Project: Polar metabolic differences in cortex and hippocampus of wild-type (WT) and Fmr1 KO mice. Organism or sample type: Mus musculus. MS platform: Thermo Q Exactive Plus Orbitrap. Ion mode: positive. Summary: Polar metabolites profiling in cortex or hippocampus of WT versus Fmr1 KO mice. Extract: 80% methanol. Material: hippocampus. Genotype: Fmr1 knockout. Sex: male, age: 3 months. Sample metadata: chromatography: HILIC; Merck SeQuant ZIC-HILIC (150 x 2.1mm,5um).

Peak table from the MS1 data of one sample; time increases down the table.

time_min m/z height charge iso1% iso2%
4.62 160.097 8.2e4 - - -
4.62 218.128 7.7e4 - - -
4.62 314.269 5.6e4 - - -
4.62 82.066 4.4e4 - - -
4.64 121.084 5.9e5 - - -
4.64 72.045 8.8e4 - - -
4.64 157.097 5.8e4 - - -
4.64 81.070 4.9e4 - - -
4.67 103.956 4.7e5 - - -
4.67 416.373 4.3e5 - - -
4.67 115.063 3.9e5 - - -
4.67 115.087 2.9e5 - - -
4.67 215.139 1.7e5 - - -
4.67 325.154 1.6e5 - - -
4.67 373.321 9.0e4 - - -
4.67 784.398 8.6e4 - - -
4.67 210.028 6.1e4 - - -
4.67 192.102 6.1e4 - - -
4.67 140.082 5.2e4 - - -
4.69 96.081 3.2e5 - - -
4.69 258.073 1.8e5 - - -
4.69 110.060 9.7e4 - - -
4.69 159.065 7.0e4 - - -
4.69 152.057 6.6e4 - - -
4.69 92.058 5.8e4 - - -
4.69 86.072 4.9e4 - - -
4.69 153.091 3.5e4 - - -
4.71 136.048 1.3e5 - - -
4.71 218.130 8.1e4 - - -
4.71 176.092 6.3e4 - - -
4.71 100.040 5.9e4 - - -
4.71 108.081 5.7e4 - - -
4.71 120.066 3.6e4 - - -
4.71 218.153 3.5e4 - - -
4.74 227.125 3.6e5 - - -
4.74 784.733 1.0e5 - - -
4.74 130.123 7.5e4 - - -
4.74 186.076 7.1e4 - - -
4.74 140.011 7.0e4 - - -
4.74 785.066 6.1e4 - - -
4.74 97.992 6.0e4 - - -
4.74 115.095 5.0e4 - - -
4.74 202.216 4.2e4 - - -
4.76 172.112 5.8e5 - - -
4.76 183.186 5.5e5 - - -
4.76 243.185 4.6e5 - - -
4.76 200.201 3.1e5 - - -
4.76 114.071 2.7e5 1 15 -
4.76 137.107 2.5e5 - - -
4.76 200.143 2.3e5 - - -
4.76 129.048 2.2e5 - - -
4.76 125.107 2.1e5 - - -
4.76 213.138 2.1e5 - - -
4.76 143.118 2.0e5 - - -
4.76 191.085 1.6e5 - - -
4.76 131.064 1.5e5 - - -
4.76 226.082 1.3e5 - - -
4.76 85.076 1.3e5 - - -
4.76 182.190 1.2e5 - - -
4.76 120.076 1.2e5 - - -
4.76 122.097 1.0e5 - - -
4.76 187.107 1.0e5 - - -
4.76 138.103 1.0e5 - - -
4.76 166.078 1.0e5 - - -
4.76 114.072 1.0e5 - - -
4.76 183.095 1.0e5 - - -
4.76 109.076 9.2e4 - - -
4.76 217.106 9.1e4 - - -
4.76 252.048 9.0e4 - - -
4.76 98.060 9.0e4 - - -
4.76 136.087 9.0e4 - - -
4.76 232.169 8.6e4 - - -
4.76 204.087 7.0e4 - - -
4.76 208.133 6.3e4 - - -
4.76 136.075 6.0e4 - - -
4.76 253.216 5.9e4 - - -
4.76 167.154 5.9e4 - - -
4.76 126.055 5.7e4 - - -
4.76 188.092 5.7e4 - - -
4.76 200.092 5.6e4 - - -
4.76 121.065 5.3e4 - - -
4.76 168.065 5.0e4 - - -
4.76 206.117 5.0e4 - - -
4.76 150.091 4.9e4 - - -
4.76 278.247 4.8e4 - - -
4.76 195.088 4.4e4 - - -
4.76 222.149 4.0e4 - - -
4.79 193.095 1.5e5 - - -
4.79 120.074 6.5e4 - - -
4.79 251.070 5.7e4 - - -
4.79 234.185 5.2e4 - - -
4.81 118.065 5.7e5 - - -
4.81 245.149 4.9e5 1 12 -
4.81 316.284 8.8e4 - - -
4.81 310.176 4.8e4 - - -
4.83 107.049 2.7e5 - - -
4.83 167.084 9.3e4 - - -
4.83 93.070 8.7e4 - - -
4.83 96.064 6.5e4 - - -
4.83 222.112 5.9e4 - - -
4.83 297.242 5.3e4 - - -
4.86 131.049 3.6e5 - - -
4.86 215.048 2.1e5 - - -
4.86 454.119 1.2e5 - - -
4.86 449.009 9.6e4 - - -
4.86 456.065 9.2e4 - - -
4.86 191.164 6.8e4 - - -
4.86 227.970 6.5e4 - - -
4.86 182.048 6.1e4 - - -
4.86 168.032 5.7e4 - - -
4.86 180.138 5.3e4 - - -
4.86 226.024 5.1e4 - - -
4.86 79.055 5.0e4 - - -
4.86 209.068 4.3e4 - - -
4.86 242.175 4.0e4 - - -
4.88 119.086 5.3e5 1 9 -
4.88 279.093 5.0e5 - - -
4.88 149.060 3.5e5 - - -
4.88 144.065 3.3e5 - - -
4.88 114.055 2.8e5 - - -
4.88 308.091 1.5e5 - - -
4.88 213.094 1.1e5 - - -
4.88 126.022 1.1e5 - - -
4.88 227.139 1.1e5 - - -
4.88 231.170 8.1e4 - - -
4.88 105.070 7.2e4 - - -
4.88 478.146 7.0e4 - - -
4.88 283.128 6.3e4 - - -
4.88 144.081 5.8e4 - - -
4.91 156.042 3.2e5 - - -
4.91 168.069 2.8e5 - - -
4.91 138.055 2.8e5 - - -
4.91 183.186 2.5e5 - - -
4.91 210.050 1.9e5 - - -
4.91 73.077 1.8e5 - - -
4.91 271.143 1.7e5 - - -
4.91 298.114 1.6e5 - - -
4.91 212.106 1.5e5 - - -
4.91 166.080 1.4e5 - - -
4.91 159.075 1.4e5 - - -
4.91 181.053 1.2e5 - - -
4.91 255.145 1.1e5 - - -
4.91 121.078 9.6e4 - - -
4.91 146.117 6.4e4 - - -
4.91 190.086 6.3e4 - - -
4.91 276.126 6.2e4 - - -
4.91 148.076 5.7e4 - - -
4.91 219.135 5.7e4 - - -
4.91 479.052 5.5e4 - - -
4.91 133.076 5.5e4 - - -
4.91 404.217 4.9e4 - - -
4.91 269.074 4.6e4 - - -
4.91 368.142 4.4e4 - - -
4.91 100.040 4.0e4 - - -
4.93 267.058 3.2e5 1 15 -
4.93 120.077 1.5e5 - - -
4.93 212.087 1.2e5 - - -
4.93 371.032 8.7e4 - - -
4.93 119.069 6.6e4 - - -
4.93 190.014 6.5e4 - - -
4.93 154.086 6.1e4 - - -
4.93 172.080 5.0e4 - - -
4.95 132.102 5.7e5 - - -
4.95 132.066 2.0e5 - - -
4.95 214.099 1.5e5 - - -
4.95 468.065 1.2e5 - - -
4.95 519.114 8.2e4 - - -
4.95 430.302 7.5e4 - - -
4.95 156.077 6.6e4 - - -
4.95 228.123 6.1e4 - - -
4.95 210.112 5.4e4 - - -
4.95 96.008 5.2e4 - - -
4.95 106.087 4.6e4 - - -
4.95 128.143 3.4e4 - - -
4.98 103.956 4.7e5 - - -
4.98 245.077 2.1e5 - - -
4.98 533.110 1.2e5 - - -
4.98 111.044 1.1e5 - - -
4.98 112.076 1.0e5 - - -
4.98 420.331 4.8e4 - - -
4.98 349.050 4.6e4 - - -
5.00 302.124 3.9e5 - - -
5.00 289.040 1.9e5 - - -
5.00 202.014 1.5e5 - - -
5.00 301.139 1.2e5 - - -
5.00 223.996 1.0e5 - - -
5.00 152.038 7.2e4 - - -
5.00 261.121 6.1e4 - - -
5.00 362.085 5.5e4 - - -
5.03 155.047 5.9e5 - - -
5.03 120.066 9.8e4 - - -
5.03 140.071 9.6e4 - - -
5.03 256.263 9.4e4 - - -
5.05 330.059 2.7e5 - - -
5.05 195.088 6.1e4 - - -
5.05 198.128 5.4e4 - - -
5.05 150.055 5.1e4 - - -
5.05 151.087 5.0e4 - - -
5.05 183.101 4.2e4 - - -
5.05 663.452 4.0e4 - - -
5.07 139.098 2.7e5 - - -
5.07 137.036 2.0e5 - - -
5.07 159.084 1.4e5 - - -
5.07 105.074 9.7e4 - - -
5.07 83.086 7.9e4 - - -
5.07 241.179 7.9e4 - - -
5.07 401.250 7.8e4 - - -
5.07 118.123 5.6e4 - - -
5.07 101.116 4.7e4 - - -
5.10 137.038 2.8e5 - - -
5.10 240.109 2.0e5 - - -
5.10 205.119 6.5e4 - - -
5.12 119.086 6.0e5 - - -
5.12 182.165 1.5e5 - - -
5.12 305.014 7.7e4 - - -
5.12 455.188 7.0e4 - - -
5.12 113.048 4.8e4 - - -
5.12 264.170 4.0e4 - - -
5.15 137.053 4.3e5 - - -
5.15 114.055 3.8e5 - - -
5.15 137.056 2.2e5 - - -
5.15 229.101 5.6e4 - - -
5.15 236.150 5.5e4 - - -
5.15 124.076 4.2e4 - - -
5.15 258.243 4.0e4 - - -
5.17 85.029 5.3e5 - - -
5.17 119.035 5.0e5 - - -
5.17 91.055 3.6e5 - - -
5.17 148.091 1.7e5 - - -
5.17 137.035 1.6e5 - - -
5.17 136.993 1.6e5 - - -
5.17 148.103 1.4e5 - - -
5.17 269.124 8.5e4 - - -
5.17 203.103 8.5e4 - - -
5.17 139.061 7.8e4 - - -
5.17 115.095 4.2e4 - - -
5.19 102.128 2.3e5 - - -
5.19 283.140 1.6e5 - - -
5.19 127.123 1.4e5 - - -
5.19 224.114 8.3e4 - - -
5.19 89.108 7.2e4 - - -
5.19 193.122 7.2e4 - - -
5.19 156.138 6.9e4 - - -
5.19 186.222 6.7e4 - - -
5.19 109.101 6.6e4 - - -
5.19 175.131 6.6e4 - - -
5.19 115.054 6.6e4 - - -
5.19 339.264 6.3e4 - - -
5.19 95.024 5.2e4 - - -
5.22 110.035 4.4e5 - - -
5.22 228.098 2.8e5 - - -
5.22 273.084 2.3e5 - - -
5.22 94.040 1.5e5 - - -
5.22 200.128 5.3e4 - - -
5.24 119.035 5.1e5 - - -
5.24 72.081 5.0e5 - - -
5.24 181.010 2.4e5 - - -
5.24 258.108 1.0e5 - - -
5.24 192.060 1.0e5 - - -
5.27 137.062 4.6e5 - - -
5.27 204.151 2.2e5 - - -
5.27 148.103 2.0e5 - - -
5.27 160.025 1.3e5 - - -
5.27 233.113 9.4e4 - - -
5.27 120.019 9.4e4 - - -
5.27 208.098 9.4e4 - - -
5.27 364.136 6.4e4 - - -
5.27 172.146 5.9e4 - - -
5.27 157.097 4.9e4 - - -
5.27 176.093 4.7e4 - - -
5.29 268.140 6.2e5 1 11 -
5.29 284.135 2.8e5 - - -
5.29 148.092 1.4e5 - - -
5.29 128.954 9.4e4 - - -
5.29 688.155 9.4e4 - - -
5.29 145.133 6.4e4 - - -
5.29 144.927 5.9e4 - - -
5.31 163.079 1.4e5 - - -
5.31 164.037 1.1e5 - - -
5.31 176.066 9.1e4 - - -
5.31 232.169 8.8e4 - - -
5.31 209.092 7.9e4 - - -
5.31 251.200 6.1e4 - - -
5.34 143.154 1.3e5 - - -
5.34 169.097 1.1e5 - - -
5.34 324.216 9.1e4 - - -
5.36 210.196 1.9e5 - - -
5.36 156.042 1.3e5 - - -
5.36 99.092 1.1e5 - - -
5.36 204.220 9.0e4 - - -
5.36 196.181 6.9e4 - - -
5.36 159.149 6.5e4 - - -
5.36 204.175 5.9e4 - - -
5.36 186.185 5.8e4 - - -
5.36 359.103 5.4e4 - - -
5.36 284.294 4.6e4 - - -
5.38 243.170 2.4e5 - - -
5.38 137.107 6.8e4 - - -
5.38 219.174 6.7e4 - - -
5.38 269.124 4.5e4 - - -
5.41 104.107 4.3e5 - - -
5.41 204.154 3.2e5 - - -
5.41 204.095 2.1e5 - - -
5.41 204.088 1.1e5 - - -
5.43 145.105 3.2e5 - - -
5.43 174.076 1.3e5 - - -
5.43 204.159 9.1e4 - - -
5.43 416.177 8.7e4 - - -
5.43 186.087 4.8e4 - - -
5.46 159.157 6.5e4 - - -
5.46 124.112 5.8e4 - - -
5.46 420.331 5.3e4 - - -
5.48 204.099 1.2e5 - - -
5.50 204.093 2.8e5 - - -
5.50 121.072 9.2e4 - - -
5.50 160.097 6.2e4 - - -
5.53 204.101 2.4e5 - - -
5.53 204.141 2.1e5 - - -
5.55 204.108 3.5e5 - - -
5.55 204.144 2.0e5 - - -
5.55 382.146 1.1e5 - - -
5.55 119.093 5.0e4 - - -
5.58 227.113 7.7e4 - - -
5.58 134.118 5.2e4 - - -
5.60 141.139 6.0e5 - - -
5.60 115.087 5.9e5 - - -
5.60 205.121 5.5e5 - - -
5.60 98.072 4.6e5 - - -
5.60 143.118 4.4e5 - - -
5.60 94.066 4.4e5 - - -
5.60 76.076 4.3e5 - - -
5.60 87.092 4.2e5 - - -
5.60 101.108 3.9e5 - - -
5.60 129.139 3.3e5 - - -
5.60 112.087 2.9e5 - - -
5.60 169.133 2.7e5 - - -
5.60 118.081 2.7e5 - - -
5.60 184.181 2.4e5 - - -
5.60 110.072 2.4e5 - - -
5.60 125.107 2.3e5 - - -
5.60 239.149 2.1e5 - - -
5.60 106.087 2.0e5 - - -
5.60 110.060 2.0e5 - - -
5.60 109.076 1.6e5 - - -
5.60 120.102 1.6e5 - - -
5.60 152.071 1.5e5 - - -
5.60 213.160 1.4e5 - - -
5.60 124.076 1.4e5 - - -
5.60 89.071 1.4e5 - - -
5.60 271.143 1.3e5 - - -
5.60 140.068 1.2e5 - - -
5.60 130.123 1.2e5 - - -
5.60 107.071 1.0e5 - - -
5.60 118.080 9.4e4 - - -
5.60 208.133 7.4e4 - - -
5.60 167.154 7.3e4 - - -
5.60 99.056 7.1e4 - - -
5.60 140.143 6.7e4 - - -
5.62 116.071 4.2e5 - - -
5.62 502.157 2.6e5 - - -
5.62 134.081 7.4e4 - - -
5.65 233.113 8.4e4 - - -
5.65 193.122 7.0e4 - - -
5.67 309.041 3.7e5 - - -
5.67 241.079 2.1e5 - - -
5.67 155.118 5.8e4 - - -
5.67 562.159 4.9e4 - - -
5.67 314.268 4.8e4 - - -
5.70 137.030 2.6e5 - - -
5.70 152.057 1.1e5 - - -
5.70 509.159 1.0e5 - - -
5.70 137.098 1.0e5 - - -
5.70 321.202 7.7e4 - - -
5.70 72.045 7.0e4 - - -
5.72 198.087 4.8e5 - - -
5.72 137.038 4.7e5 - - -
5.72 137.034 2.4e5 - - -
5.72 137.056 1.5e5 - - -
5.72 581.132 1.4e5 - - -
5.72 269.211 1.3e5 - - -
5.72 118.073 1.0e5 - - -
5.72 137.074 7.2e4 - - -
5.74 146.165 5.9e5 1 13 -
5.74 249.152 3.0e5 - - -
5.74 184.064 2.7e5 - - -
5.74 372.151 2.0e5 - - -
5.74 202.071 1.2e5 - - -
5.74 567.136 1.0e5 - - -
5.74 222.112 8.3e4 - - -
5.74 332.096 7.2e4 - - -
5.74 161.096 6.7e4 - - -
5.74 235.080 5.1e4 - - -
5.77 239.106 4.5e5 - - -
5.77 118.082 4.1e5 - - -
5.77 576.127 2.7e5 - - -
5.77 373.061 1.6e5 - - -
5.77 188.092 9.5e4 - - -
5.77 286.237 8.3e4 - - -
5.77 329.025 6.4e4 - - -
5.77 919.492 6.4e4 - - -
